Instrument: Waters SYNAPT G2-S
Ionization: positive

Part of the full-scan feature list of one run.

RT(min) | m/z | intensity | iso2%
0.98 | 264.053 | 4.1e3 | -
0.98 | 200.038 | 2.0e3 | -
0.98 | 226.119 | 1.3e3 | -
0.98 | 309.166 | 7.5e2 | -
0.98 | 317.170 | 5.6e2 | -
1.00 | 291.105 | 6.2e3 | -
1.00 | 303.992 | 5.9e3 | -
1.00 | 185.092 | 3.4e3 | -
1.00 | 282.010 | 2.6e3 | -
1.00 | 341.947 | 2.3e3 | -
1.00 | 167.082 | 2.2e3 | -
1.00 | 319.965 | 2.0e3 | -
1.00 | 149.071 | 1.8e3 | -
1.00 | 223.999 | 1.4e3 | -
1.00 | 548.108 | 1.4e3 | -
1.00 | 194.082 | 1.3e3 | -
1.00 | 604.256 | 1.1e3 | -
1.00 | 284.027 | 6.4e2 | -
1.00 | 274.092 | 6.0e2 | -
1.00 | 266.068 | 5.2e2 | -
1.00 | 429.137 | 5.0e2 | -
1.01 | 442.098 | 3.1e3 | -
1.01 | 288.102 | 1.1e3 | -
1.01 | 250.074 | 9.9e2 | -
1.01 | 270.109 | 9.2e2 | -
1.01 | 347.155 | 9.0e2 | -
1.01 | 270.095 | 7.9e2 | -
1.01 | 169.061 | 6.2e2 | -
1.03 | 130.086 | 5.8e3 | -
1.03 | 172.097 | 5.0e3 | -
1.03 | 126.091 | 3.4e3 | -
1.03 | 225.124 | 3.0e3 | -
1.03 | 223.144 | 2.9e3 | -
1.03 | 154.086 | 2.8e3 | -
1.03 | 146.060 | 1.9e3 | -
1.03 | 343.063 | 1.6e3 | -
1.03 | 298.092 | 1.5e3 | -
1.03 | 237.087 | 1.5e3 | -
1.03 | 359.038 | 6.8e2 | -
1.03 | 206.102 | 6.3e2 | -
1.03 | 158.913 | 5.2e2 | -
1.03 | 313.052 | 4.9e2 | -
1.03 | 279.136 | 4.7e2 | -
1.03 | 273.143 | 3.8e2 | -
1.05 | 185.042 | 3.2e3 | -
1.05 | 151.061 | 2.4e3 | -
1.05 | 311.123 | 2.3e3 | -
1.05 | 368.077 | 2.1e3 | -
1.05 | 107.049 | 1.4e3 | -
1.05 | 170.093 | 1.2e3 | -
1.05 | 140.034 | 1.1e3 | -
1.05 | 298.974 | 1.1e3 | -
1.05 | 286.092 | 1.1e3 | -
1.05 | 349.072 | 1.1e3 | -
1.05 | 178.098 | 9.2e2 | -
1.05 | 332.077 | 7.3e2 | -
1.05 | 178.951 | 7.0e2 | -
1.05 | 260.112 | 5.0e2 | -
1.05 | 248.914 | 4.9e2 | -
1.05 | 200.932 | 4.3e2 | -
1.05 | 114.091 | 3.8e2 | -
1.07 | 150.055 | 5.2e3 | -
1.07 | 287.073 | 2.8e3 | -
1.07 | 134.027 | 2.0e3 | -
1.07 | 215.103 | 1.7e3 | -
1.07 | 267.096 | 8.9e2 | -
1.07 | 249.872 | 8.3e2 | -
1.07 | 303.046 | 6.9e2 | -
1.07 | 111.042 | 5.1e2 | -
1.07 | 273.896 | 4.6e2 | -
1.07 | 145.105 | 4.3e2 | -
1.07 | 314.068 | 3.9e2 | -
1.08 | 346.055 | 4.2e3 | -
1.08 | 616.255 | 2.6e3 | -
1.08 | 186.076 | 2.4e3 | -
1.08 | 465.710 | 1.6e3 | -
1.08 | 421.084 | 1.3e3 | -
1.08 | 333.149 | 1.1e3 | -
1.08 | 220.920 | 5.3e2 | -
1.11 | 108.044 | 3.3e3 | -
1.11 | 110.060 | 3.1e3 | -
1.11 | 144.066 | 2.4e3 | -
1.11 | 422.196 | 2.1e3 | -
1.11 | 132.102 | 2.1e3 | -
1.11 | 168.065 | 1.8e3 | -
1.11 | 242.158 | 1.4e3 | -
1.11 | 122.024 | 1.3e3 | -
1.11 | 494.221 | 6.1e2 | -
1.11 | 134.060 | 5.8e2 | -
1.11 | 357.091 | 5.7e2 | -
1.13 | 261.097 | 4.0e3 | -
1.13 | 195.077 | 2.9e3 | -
1.13 | 158.081 | 2.8e3 | -
1.13 | 127.039 | 2.7e3 | -
1.13 | 127.123 | 1.6e3 | -
1.13 | 343.162 | 1.5e3 | -
1.13 | 125.070 | 1.1e3 | -
1.13 | 244.130 | 1.0e3 | -
1.15 | 230.114 | 4.3e3 | -
1.15 | 100.076 | 1.9e3 | -
1.15 | 104.071 | 1.6e3 | -
1.15 | 210.075 | 1.6e3 | -
1.15 | 143.082 | 1.6e3 | -
1.15 | 271.141 | 1.4e3 | -
1.15 | 208.099 | 1.1e3 | -
1.15 | 146.081 | 6.1e2 | -
1.15 | 302.134 | 4.7e2 | -
1.15 | 330.083 | 4.3e2 | -
1.15 | 196.954 | 4.2e2 | -
1.16 | 233.113 | 2.9e3 | -
1.16 | 176.038 | 2.2e3 | -
1.16 | 198.124 | 1.1e3 | -
1.16 | 229.031 | 6.3e2 | -
1.16 | 222.076 | 5.5e2 | -
1.18 | 145.050 | 6.0e3 | -
1.18 | 193.100 | 3.8e3 | -
1.18 | 148.039 | 3.5e3 | -
1.18 | 359.037 | 3.3e3 | -
1.18 | 126.055 | 2.2e3 | -
1.18 | 382.149 | 1.8e3 | -
1.18 | 187.108 | 1.8e3 | -
1.18 | 258.133 | 1.5e3 | -
1.18 | 294.155 | 1.1e3 | -
1.18 | 230.139 | 1.1e3 | -
1.18 | 176.072 | 5.9e2 | -
1.18 | 206.118 | 5.7e2 | -
1.18 | 136.922 | 5.4e2 | -
1.18 | 261.145 | 4.3e2 | -
1.18 | 185.128 | 4.1e2 | -
1.18 | 229.065 | 4.1e2 | -
1.18 | 365.046 | 4.0e2 | -
1.20 | 217.118 | 7.4e3 | -
1.20 | 160.097 | 5.5e3 | -
1.20 | 157.097 | 5.4e3 | -
1.20 | 199.108 | 5.0e3 | -
1.20 | 175.108 | 4.6e3 | -
1.20 | 215.139 | 3.3e3 | -
1.20 | 182.080 | 3.2e3 | -
1.20 | 212.053 | 2.5e3 | -
1.20 | 115.086 | 2.4e3 | -
1.20 | 255.074 | 1.4e3 | -
1.20 | 313.149 | 1.4e3 | -
1.20 | 242.114 | 1.4e3 | -
1.20 | 171.113 | 1.3e3 | -
1.20 | 302.067 | 1.2e3 | -
1.20 | 164.035 | 1.1e3 | -
1.20 | 243.073 | 8.6e2 | -
1.20 | 124.076 | 8.6e2 | -
1.20 | 139.086 | 8.1e2 | -
1.20 | 437.105 | 7.1e2 | -
1.20 | 114.055 | 7.1e2 | -
1.20 | 204.123 | 6.4e2 | -
1.20 | 432.148 | 6.3e2 | -
1.20 | 248.148 | 5.3e2 | -
1.20 | 102.013 | 4.3e2 | -
1.20 | 171.149 | 4.0e2 | -
1.21 | 140.082 | 7.8e3 | -
1.21 | 198.075 | 4.5e3 | -
1.21 | 156.113 | 2.6e3 | -
1.21 | 147.046 | 1.6e3 | -
1.21 | 137.060 | 1.5e3 | -
1.21 | 184.108 | 1.5e3 | -
1.21 | 158.117 | 1.3e3 | -
1.21 | 495.097 | 8.1e2 | -
1.21 | 665.145 | 5.8e2 | -
1.21 | 230.078 | 4.9e2 | -
1.21 | 230.101 | 4.8e2 | -
1.21 | 288.102 | 4.4e2 | -
1.21 | 501.227 | 4.1e2 | -
1.23 | 212.103 | 1.7e3 | -
1.23 | 240.085 | 1.5e3 | -
1.23 | 218.102 | 1.2e3 | -
1.23 | 191.082 | 1.0e3 | -
1.23 | 347.156 | 9.9e2 | -
1.23 | 270.097 | 9.7e2 | -
1.23 | 170.093 | 8.0e2 | -
1.23 | 400.181 | 7.0e2 | -
1.23 | 146.052 | 4.0e2 | -
1.25 | 221.092 | 6.0e3 | -
1.25 | 175.087 | 6.0e3 | -
1.25 | 230.113 | 4.7e3 | -
1.25 | 301.140 | 4.3e3 | -
1.25 | 265.085 | 3.3e3 | -
1.25 | 205.053 | 2.6e3 | -
1.25 | 151.087 | 2.3e3 | -
1.25 | 214.108 | 1.7e3 | -
1.25 | 222.079 | 1.7e3 | -
1.25 | 348.129 | 1.0e3 | -
1.25 | 171.077 | 9.9e2 | -
1.25 | 219.079 | 9.4e2 | -
1.25 | 240.122 | 6.9e2 | -
1.27 | 215.103 | 6.0e3 | -
1.27 | 128.071 | 4.5e3 | -
1.27 | 122.024 | 4.5e3 | -
1.27 | 173.092 | 3.4e3 | -
1.27 | 127.087 | 3.0e3 | -
1.27 | 130.065 | 2.4e3 | -
1.27 | 133.050 | 5.8e2 | -
1.27 | 181.134 | 4.7e2 | -
1.27 | 174.057 | 4.2e2 | -
1.28 | 256.081 | 7.1e3 | -
1.28 | 132.011 | 6.8e3 | -
1.28 | 333.112 | 4.1e3 | -
1.28 | 120.081 | 2.6e3 | -
1.28 | 438.196 | 2.2e3 | -
1.28 | 262.018 | 2.0e3 | -
1.28 | 129.102 | 2.0e3 | -
1.28 | 240.036 | 1.9e3 | -
1.28 | 600.261 | 1.4e3 | -
1.28 | 456.207 | 1.3e3 | -
1.30 | 152.032 | 2.0e3 | -
1.30 | 414.197 | 1.8e3 | -
1.30 | 185.128 | 1.1e3 | -
1.30 | 121.065 | 1.1e3 | -
1.30 | 167.118 | 8.6e2 | -
1.32 | 284.171 | 7.9e3 | -
1.32 | 226.069 | 5.8e3 | -
1.32 | 162.022 | 4.6e3 | -
1.32 | 204.086 | 1.3e3 | -
1.32 | 223.144 | 7.5e2 | -
1.32 | 327.166 | 7.4e2 | -
1.32 | 354.082 | 7.1e2 | -
1.32 | 194.082 | 7.0e2 | -
1.33 | 449.119 | 6.0e3 | -
1.33 | 182.129 | 4.0e3 | -
1.33 | 198.076 | 3.8e3 | -
1.33 | 485.235 | 3.8e3 | -
1.33 | 195.076 | 3.6e3 | -
1.33 | 136.076 | 3.4e3 | -
1.33 | 134.060 | 2.8e3 | -
1.33 | 293.113 | 2.1e3 | -
1.33 | 160.097 | 2.0e3 | -
1.33 | 228.087 | 1.8e3 | -
1.33 | 180.065 | 1.6e3 | -
1.33 | 241.082 | 1.6e3 | -
1.33 | 188.092 | 1.5e3 | -
1.33 | 341.047 | 1.2e3 | -
1.33 | 270.145 | 5.9e2 | -
1.33 | 341.171 | 5.1e2 | -
1.33 | 148.061 | 3.8e2 | -
1.35 | 226.119 | 5.3e3 | -
1.35 | 149.046 | 5.2e3 | -
1.35 | 174.149 | 4.0e3 | -
1.35 | 272.123 | 3.5e3 | -
1.35 | 289.050 | 3.4e3 | -
1.35 | 399.126 | 2.6e3 | -
1.35 | 187.108 | 2.5e3 | -
1.35 | 147.045 | 1.4e3 | -
1.35 | 179.071 | 1.3e3 | -
1.35 | 109.028 | 1.3e3 | -
1.35 | 357.177 | 1.3e3 | -
1.35 | 312.116 | 1.3e3 | -
1.35 | 141.054 | 8.7e2 | -
1.38 | 282.145 | 7.4e3 | -
1.38 | 210.076 | 6.3e3 | -
1.38 | 584.267 | 5.3e3 | -
1.38 | 217.118 | 4.6e3 | -
1.38 | 198.113 | 3.5e3 | -
1.38 | 284.143 | 3.4e3 | -
1.38 | 167.082 | 3.0e3 | -
1.38 | 183.113 | 2.9e3 | -
1.38 | 310.176 | 2.2e3 | -
1.38 | 137.108 | 2.1e3 | -
1.38 | 130.086 | 1.9e3 | -
1.38 | 286.176 | 1.9e3 | -
1.38 | 123.055 | 1.6e3 | -
1.38 | 185.093 | 1.4e3 | -
1.38 | 171.113 | 1.4e3 | -
1.38 | 195.066 | 1.3e3 | -
1.38 | 197.093 | 1.2e3 | -
1.38 | 243.046 | 5.9e2 | -
1.40 | 350.123 | 7.8e3 | -
1.40 | 136.062 | 6.3e3 | -
1.40 | 196.097 | 4.2e3 | -
1.40 | 251.102 | 3.1e3 | -
1.40 | 216.086 | 2.2e3 | -
1.40 | 278.067 | 1.7e3 | -
1.40 | 214.118 | 1.6e3 | -
1.40 | 238.070 | 1.5e3 | -
1.40 | 165.102 | 1.4e3 | -
1.40 | 241.118 | 1.3e3 | -
1.40 | 138.055 | 1.1e3 | -
1.40 | 270.098 | 1.0e3 | -
1.40 | 417.185 | 8.4e2 | -
1.40 | 311.163 | 8.1e2 | -
1.40 | 403.115 | 7.3e2 | -
1.40 | 284.159 | 5.6e2 | -
1.41 | 511.250 | 5.5e3 | -
1.41 | 163.087 | 4.6e3 | -
1.41 | 268.166 | 4.5e3 | -
1.41 | 541.260 | 3.9e3 | -
1.41 | 553.260 | 3.6e3 | -
1.41 | 230.102 | 3.0e3 | -
1.41 | 272.112 | 2.6e3 | -
1.41 | 279.093 | 1.8e3 | -
1.41 | 136.039 | 1.7e3 | -
1.41 | 301.084 | 1.4e3 | -
1.41 | 342.117 | 1.4e3 | -
1.41 | 241.129 | 1.3e3 | -
1.41 | 198.124 | 1.2e3 | -
1.41 | 271.074 | 1.2e3 | -
1.41 | 190.052 | 9.9e2 | -
1.41 | 107.049 | 7.2e2 | -
1.41 | 186.076 | 6.0e2 | -
1.41 | 252.086 | 5.5e2 | -
1.43 | 150.058 | 6.1e3 | -
1.43 | 118.086 | 5.2e3 | -
1.43 | 212.091 | 4.8e3 | -
1.43 | 211.108 | 4.3e3 | -
1.43 | 182.081 | 3.5e3 | -
1.43 | 213.087 | 3.1e3 | -
1.43 | 247.108 | 3.1e3 | -
1.43 | 215.139 | 2.8e3 | -
1.43 | 193.097 | 1.7e3 | -
1.43 | 269.113 | 1.4e3 | -
1.43 | 280.166 | 1.2e3 | -
1.45 | 311.074 | 7.6e3 | -
1.45 | 658.636 | 7.2e3 | -
1.45 | 171.065 | 6.7e3 | -
1.45 | 290.150 | 6.6e3 | -
1.45 | 189.123 | 5.8e3 | -
1.45 | 122.060 | 4.4e3 | -
1.45 | 221.128 | 2.5e3 | -
1.45 | 245.096 | 2.0e3 | -
1.45 | 139.039 | 1.4e3 | -
1.45 | 114.066 | 1.2e3 | -
1.47 | 261.145 | 5.6e3 | -
1.47 | 156.102 | 4.6e3 | -
1.47 | 292.117 | 4.4e3 | -
1.47 | 178.086 | 4.2e3 | -
1.47 | 311.159 | 4.1e3 | -
1.47 | 385.117 | 3.3e3 | -
1.47 | 222.079 | 3.0e3 | -
1.47 | 208.097 | 2.2e3 | -
1.47 | 264.123 | 1.9e3 | -
1.47 | 200.092 | 1.8e3 | -
1.47 | 284.111 | 1.8e3 | -
1.47 | 149.060 | 1.6e3 | -
1.47 | 214.107 | 1.5e3 | -
1.47 | 312.155 | 1.3e3 | -
1.48 | 210.113 | 7.0e3 | -
1.48 | 209.092 | 5.8e3 | -
1.48 | 375.223 | 4.9e3 | -
1.48 | 271.129 | 4.2e3 | -
1.48 | 194.118 | 3.8e3 | -
1.48 | 190.087 | 3.5e3 | -
1.48 | 289.140 | 3.2e3 | -
1.48 | 256.118 | 2.6e3 | -
1.48 | 164.071 | 2.4e3 | -
1.48 | 182.118 | 1.0e3 | -
1.50 | 183.065 | 6.3e3 | -
1.50 | 136.076 | 5.8e3 | -
1.50 | 309.143 | 5.3e3 | -
1.50 | 170.081 | 4.5e3 | -
1.50 | 124.076 | 3.9e3 | -
1.50 | 225.123 | 3.8e3 | -
1.50 | 313.139 | 3.8e3 | -
1.50 | 340.186 | 3.6e3 | -
1.50 | 239.139 | 3.4e3 | -
1.50 | 112.076 | 2.9e3 | -
1.50 | 209.129 | 2.7e3 | -
1.50 | 176.071 | 2.4e3 | -
1.50 | 294.180 | 2.4e3 | -
1.50 | 138.091 | 2.2e3 | -
1.50 | 326.171 | 1.9e3 | -
1.50 | 159.029 | 1.9e3 | -
1.50 | 231.083 | 1.8e3 | -
1.50 | 240.086 | 1.1e3 | -
1.52 | 283.128 | 5.6e3 | -
1.52 | 251.139 | 5.1e3 | -
1.52 | 165.054 | 4.8e3 | -
1.52 | 304.165 | 4.3e3 | -
1.52 | 315.137 | 3.5e3 | -
1.52 | 183.077 | 2.7e3 | -
1.52 | 229.118 | 2.6e3 | -
1.52 | 330.113 | 2.0e3 | -
1.52 | 210.075 | 1.8e3 | -
1.52 | 268.079 | 1.5e3 | -
1.52 | 218.081 | 1.4e3 | -
1.52 | 299.108 | 1.0e3 | -
1.53 | 336.155 | 7.0e3 | -
1.53 | 248.095 | 5.8e3 | -
1.53 | 295.127 | 5.4e3 | -
1.53 | 167.082 | 5.1e3 | -
1.53 | 296.161 | 3.9e3 | -
1.53 | 154.086 | 3.4e3 | -
1.53 | 282.180 | 3.3e3 | -
1.53 | 295.165 | 3.3e3 | -
1.53 | 216.088 | 2.9e3 | -
1.53 | 180.102 | 2.9e3 | -
1.53 | 237.123 | 2.7e3 | -
1.53 | 207.113 | 2.6e3 | -
1.53 | 153.055 | 2.1e3 | -
1.53 | 192.066 | 1.5e3 | -
1.53 | 181.049 | 1.2e3 | -
1.53 | 139.087 | 9.2e2 | -
1.55 | 327.068 | 5.0e3 | -
1.55 | 126.055 | 4.4e3 | -
1.55 | 151.087 | 3.5e3 | -
1.55 | 154.097 | 2.7e3 | -
